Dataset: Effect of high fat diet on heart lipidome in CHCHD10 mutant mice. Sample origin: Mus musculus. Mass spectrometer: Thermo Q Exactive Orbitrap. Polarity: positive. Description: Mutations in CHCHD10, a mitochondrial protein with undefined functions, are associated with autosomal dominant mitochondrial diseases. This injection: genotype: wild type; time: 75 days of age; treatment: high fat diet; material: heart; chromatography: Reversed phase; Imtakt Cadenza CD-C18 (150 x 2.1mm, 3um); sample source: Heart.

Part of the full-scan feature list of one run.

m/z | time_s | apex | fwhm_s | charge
658.3075 | 300 | 6.5e5 | 8 | -
490.2899 | 300 | 5.5e5 | 7 | -
704.2619 | 300 | 4.1e5 | 9 | -
691.2724 | 300 | 4.1e5 | 7 | -
446.3250 | 300 | 3.4e5 | 16 | -
984.6693 | 300 | 3.3e5 | 6 | -
983.6668 | 300 | 3.3e5 | 8 | -
364.2914 | 300 | 3.1e5 | 8 | -
303.6462 | 300 | 3.1e5 | 7 | -
422.3251 | 302 | 3.4e6 | 8 | 1
550.3274 | 302 | 1.1e6 | 7 | 1
699.4072 | 302 | 9.8e5 | 6 | 1
670.2617 | 302 | 4.6e5 | 6 | -
667.2559 | 302 | 4.2e5 | 8 | -
386.3255 | 303 | 3.9e5 | 14 | -
418.3418 | 304 | 1.2e6 | 14 | -
572.2963 | 308 | 5.6e5 | 8 | 1
756.5447 | 308 | 2.9e5 | 6 | -
512.4152 | 310 | 3.3e5 | 8 | -
468.3885 | 310 | 3.1e5 | 9 | -
332.3300 | 311 | 4.7e5 | 8 | -
712.5189 | 311 | 4.6e5 | 8 | 1
509.2858 | 312 | 9.5e5 | 7 | -
340.3199 | 312 | 9.4e5 | 7 | -
491.2756 | 312 | 6.0e5 | 8 | 1
586.2273 | 312 | 3.8e5 | 7 | -
1091.6041 | 313 | 3.9e6 | 7 | 1
1135.6681 | 313 | 1.5e6 | 7 | 1
1109.6499 | 313 | 1.4e6 | 8 | 1
1115.6026 | 313 | 1.2e6 | 6 | 1
1133.6506 | 313 | 1.2e6 | 7 | 1
675.4059 | 313 | 9.9e5 | 7 | 1
1113.5832 | 313 | 4.9e5 | 7 | -
1089.5268 | 313 | 4.4e5 | 7 | -
385.2724 | 315 | 6.3e6 | 7 | 1
1051.5748 | 315 | 5.9e6 | 7 | 1
596.3327 | 315 | 3.7e6 | 7 | 1
1073.5572 | 315 | 1.6e6 | 7 | 1
267.1710 | 315 | 1.0e6 | 9 | -
1107.5759 | 315 | 7.2e5 | 7 | 1
580.2110 | 315 | 5.5e5 | 8 | -
564.2479 | 316 | 3.1e6 | 8 | 1
1114.5932 | 316 | 6.2e5 | 7 | -
668.4923 | 316 | 6.0e5 | 9 | -
582.2100 | 316 | 5.5e5 | 7 | -
1095.5386 | 316 | 5.3e5 | 9 | -
1037.6542 | 316 | 5.2e5 | 12 | -
986.6848 | 316 | 4.5e5 | 8 | -
570.2554 | 317 | 1.0e6 | 15 | -
651.2981 | 317 | 3.1e5 | 12 | -
516.3052 | 318 | 1.1e6 | 13 | 1
532.2794 | 318 | 6.4e5 | 7 | -
486.3781 | 318 | 4.8e5 | 9 | -
502.3275 | 320 | 1.3e6 | 9 | -
1085.6509 | 320 | 1.2e6 | 9 | 1
1013.6531 | 320 | 9.1e5 | 7 | 1
624.4657 | 320 | 6.2e5 | 6 | -
442.3196 | 320 | 6.1e5 | 13 | -
1077.6254 | 320 | 5.5e5 | 5 | -
627.2970 | 320 | 4.8e5 | 6 | -
640.2949 | 320 | 3.4e5 | 6 | -
1063.6684 | 322 | 5.3e6 | 9 | 1
1061.6511 | 322 | 4.8e6 | 6 | 1
559.2973 | 322 | 4.1e6 | 9 | 1
1045.6221 | 322 | 3.4e6 | 9 | 1
961.6825 | 322 | 1.5e6 | 7 | 1
567.2851 | 322 | 9.3e5 | 8 | -
604.2901 | 322 | 8.2e5 | 9 | -
651.4074 | 322 | 6.7e5 | 8 | -
1089.5864 | 322 | 5.2e5 | 8 | -
1083.5759 | 322 | 3.6e5 | 12 | -
1067.6041 | 323 | 2.0e6 | 10 | 1
503.3308 | 323 | 7.9e5 | 6 | -
580.4399 | 323 | 4.5e5 | 8 | -
1089.6841 | 324 | 4.9e6 | 6 | 1
492.3665 | 324 | 1.1e6 | 12 | 1
399.2494 | 324 | 1.1e6 | 6 | -
1114.6897 | 324 | 8.7e5 | 6 | -
512.3340 | 324 | 6.3e5 | 6 | -
1139.7005 | 324 | 5.8e5 | 5 | -
592.3359 | 325 | 6.2e6 | 8 | 1
608.3097 | 325 | 3.0e6 | 8 | 1
1021.6223 | 325 | 2.3e6 | 7 | 1
610.3487 | 325 | 2.1e6 | 7 | 1
1027.5752 | 325 | 2.0e6 | 6 | 1
366.3357 | 325 | 1.8e6 | 7 | 1
1043.6050 | 325 | 1.7e6 | 6 | 1
1071.6361 | 325 | 1.1e6 | 3 | -
1059.5767 | 325 | 5.5e5 | 3 | -
1065.5874 | 325 | 4.4e5 | 5 | -
565.2504 | 325 | 3.0e5 | 8 | -
524.2735 | 326 | 6.6e6 | 8 | 1
361.2726 | 326 | 3.9e6 | 8 | 1
572.3334 | 326 | 2.4e6 | 7 | 1
1003.5753 | 326 | 1.9e6 | 6 | 1
540.2487 | 326 | 1.5e6 | 6 | 1
1025.5572 | 326 | 8.0e5 | 5 | -
1049.5569 | 326 | 7.5e5 | 6 | 1
279.1582 | 326 | 3.7e5 | 8 | -
554.2865 | 327 | 4.8e6 | 8 | 1
